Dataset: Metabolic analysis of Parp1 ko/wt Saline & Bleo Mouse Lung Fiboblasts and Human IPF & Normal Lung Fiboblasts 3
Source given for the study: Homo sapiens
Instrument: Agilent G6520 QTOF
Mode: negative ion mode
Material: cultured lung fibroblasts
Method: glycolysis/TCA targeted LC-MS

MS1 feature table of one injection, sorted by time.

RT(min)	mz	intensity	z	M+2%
18.31	196.904	1.1e3	-	-
18.31	227.201	9.6e2	-	-
18.31	489.282	7.1e2	-	-
18.31	270.935	6.7e2	-	-
18.31	192.956	6.3e2	-	-
18.31	728.994	5.0e2	-	-
18.33	601.321	7.0e2	-	-
18.34	332.916	7.1e2	-	-
18.34	197.807	6.7e2	-	-
18.34	132.898	5.6e2	-	-
18.34	195.807	4.9e2	-	-
18.36	635.354	8.0e2	-	-
18.36	310.901	6.2e2	-	-
18.38	208.071	9.9e2	-	-
18.38	250.976	5.8e2	-	-
18.41	195.031	8.3e2	-	-
18.43	195.903	1.1e3	-	-
18.43	248.043	8.4e2	-	-
18.43	129.090	8.3e2	-	-
18.44	1005.972	8.3e2	-	-
18.44	488.278	6.0e2	-	-
18.46	263.052	8.3e2	-	-
18.46	325.016	8.0e2	-	-
18.46	253.215	6.5e2	-	-
18.46	331.917	6.3e2	-	-
18.46	345.086	5.1e2	-	-
18.48	255.820	8.8e2	-	-
18.48	265.040	6.9e2	-	-
18.48	191.018	6.5e2	-	-
18.48	271.154	5.5e2	-	-
18.48	663.356	4.9e2	-	-
18.49	257.922	7.8e2	-	-
18.49	313.905	6.0e2	-	-
18.51	195.033	6.4e2	-	-
18.51	250.980	6.0e2	-	-
18.51	209.064	5.2e2	-	-
18.53	470.256	8.2e2	-	-
18.53	195.029	6.4e2	-	-
18.54	176.894	8.2e2	-	-
18.54	208.069	6.4e2	-	-
